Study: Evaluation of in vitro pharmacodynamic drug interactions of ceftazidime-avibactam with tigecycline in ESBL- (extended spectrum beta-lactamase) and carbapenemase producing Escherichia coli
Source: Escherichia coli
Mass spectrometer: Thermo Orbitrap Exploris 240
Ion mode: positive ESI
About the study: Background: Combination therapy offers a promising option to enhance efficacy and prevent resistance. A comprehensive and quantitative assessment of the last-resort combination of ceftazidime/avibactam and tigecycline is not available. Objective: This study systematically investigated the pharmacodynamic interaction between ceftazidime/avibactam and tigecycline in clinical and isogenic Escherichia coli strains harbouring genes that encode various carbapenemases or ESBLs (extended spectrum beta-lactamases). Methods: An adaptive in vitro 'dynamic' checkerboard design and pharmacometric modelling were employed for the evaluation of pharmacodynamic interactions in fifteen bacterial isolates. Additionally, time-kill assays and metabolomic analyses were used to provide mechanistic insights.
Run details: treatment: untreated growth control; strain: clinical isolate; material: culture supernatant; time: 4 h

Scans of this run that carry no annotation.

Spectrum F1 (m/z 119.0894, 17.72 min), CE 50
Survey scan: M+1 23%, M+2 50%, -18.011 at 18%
above 50% of base peak	73.084
20-50%	56.058,72.081,99.914

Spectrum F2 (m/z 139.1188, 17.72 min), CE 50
above 50% of base peak	92.110
20-50%	70.065

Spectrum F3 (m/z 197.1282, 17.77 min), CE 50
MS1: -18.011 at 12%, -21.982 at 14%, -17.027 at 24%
above 50% of base peak	70.065,86.096,98.060,170.084,197.130
20-50%	81.053

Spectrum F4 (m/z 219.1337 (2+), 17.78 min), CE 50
above 50% of base peak	60.044,74.060,84.080,86.096
20-50%	58.590,70.229,72.081,158.319,228.416
5-20%	53.521,56.050,118.086,128.526,132.101,327.012

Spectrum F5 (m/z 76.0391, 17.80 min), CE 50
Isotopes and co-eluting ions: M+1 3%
above 50% of base peak	76.039,76.094

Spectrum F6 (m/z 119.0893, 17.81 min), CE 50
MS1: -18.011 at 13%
above 50% of base peak	73.084
20-50%	63.536,72.081,77.756,85.499,95.383

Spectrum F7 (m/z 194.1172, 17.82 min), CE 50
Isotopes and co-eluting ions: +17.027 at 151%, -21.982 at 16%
above 50% of base peak	135.044
20-50%	49.346,62.589,69.572,111.488,194.117

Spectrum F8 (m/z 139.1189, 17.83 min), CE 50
above 50% of base peak	92.111
20-50%	95.072,105.926

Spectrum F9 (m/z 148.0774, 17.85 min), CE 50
above 50% of base peak	84.044
20-50%	56.050,57.033,85.084

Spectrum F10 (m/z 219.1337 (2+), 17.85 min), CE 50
above 50% of base peak	74.060,86.096,228.417
20-50%	60.044,72.081,84.081
5-20%	54.332,56.282,77.423,79.304,81.960,103.383,109.416,117.911,118.087,231.098

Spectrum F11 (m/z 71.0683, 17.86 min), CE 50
above 50% of base peak	71.068
5-20%	45.819,50.177,52.572

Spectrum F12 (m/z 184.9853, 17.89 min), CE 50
above 50% of base peak	45.806,48.962,80.027,120.034

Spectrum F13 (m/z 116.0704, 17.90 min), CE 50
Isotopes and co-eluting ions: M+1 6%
above 50% of base peak	70.065
20-50%	116.070

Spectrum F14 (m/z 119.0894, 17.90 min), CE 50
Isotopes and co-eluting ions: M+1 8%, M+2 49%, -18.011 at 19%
above 50% of base peak	73.084
20-50%	40.496,44.431,53.244,93.901

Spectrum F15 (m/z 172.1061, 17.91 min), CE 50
above 50% of base peak	126.101
20-50%	60.273,61.087,67.274,82.072,84.814,119.350,131.330

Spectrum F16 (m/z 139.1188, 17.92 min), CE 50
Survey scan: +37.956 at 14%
above 50% of base peak	70.065,92.110

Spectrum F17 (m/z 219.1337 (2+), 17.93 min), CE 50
above 50% of base peak	60.044,74.060,86.096,228.421
20-50%	56.050,62.660,62.950,72.081,84.081,87.714,132.101,148.711,172.056,228.395,287.881
5-20%	58.271

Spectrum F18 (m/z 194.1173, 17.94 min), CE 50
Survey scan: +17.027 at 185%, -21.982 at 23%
above 50% of base peak	135.044
20-50%	51.545,52.487,64.363,80.854,81.689

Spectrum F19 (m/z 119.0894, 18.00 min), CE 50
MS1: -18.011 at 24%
above 50% of base peak	73.084
20-50%	41.352,46.818,53.580,56.754,59.843,63.623,72.080,74.344,94.567

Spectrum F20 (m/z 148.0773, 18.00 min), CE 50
above 50% of base peak	84.044
20-50%	57.033,85.084
5-20%	102.055

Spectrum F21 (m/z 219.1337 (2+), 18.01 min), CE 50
above 50% of base peak	60.044,74.060,86.096,228.425
20-50%	72.081
5-20%	54.306,58.086,70.891,118.086,132.102

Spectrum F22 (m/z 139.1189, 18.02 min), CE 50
above 50% of base peak	62.196,70.065,92.110,95.201

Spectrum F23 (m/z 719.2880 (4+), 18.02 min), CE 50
above 50% of base peak	228.417
5-20%	570.668,769.250,793.200,1281.583,2064.940,2589.565,2804.954

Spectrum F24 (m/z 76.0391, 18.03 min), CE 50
above 50% of base peak	59.068,76.039

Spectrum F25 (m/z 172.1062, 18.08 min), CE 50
above 50% of base peak	126.101
20-50%	80.326,82.918,138.041

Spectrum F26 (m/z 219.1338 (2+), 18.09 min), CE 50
above 50% of base peak	228.428
20-50%	60.044,72.081,74.060,86.097,228.396
5-20%	54.852,56.050,58.607,95.698,103.822,109.729,118.603,132.102,134.884,151.931,173.129,203.474,294.807,344.506

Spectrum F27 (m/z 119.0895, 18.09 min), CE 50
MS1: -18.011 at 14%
above 50% of base peak	73.084,103.055
20-50%	43.988,54.289,109.708

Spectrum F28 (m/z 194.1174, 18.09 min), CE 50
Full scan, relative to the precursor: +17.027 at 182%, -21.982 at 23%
above 50% of base peak	65.618,67.293,71.359,90.125,94.080,135.044

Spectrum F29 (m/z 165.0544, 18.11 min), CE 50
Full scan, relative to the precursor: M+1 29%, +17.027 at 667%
above 50% of base peak	95.049,123.045
20-50%	110.061,120.081,130.981,151.134

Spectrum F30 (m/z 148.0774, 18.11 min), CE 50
above 50% of base peak	84.044,85.084
20-50%	40.454,48.731,53.600
5-20%	89.587
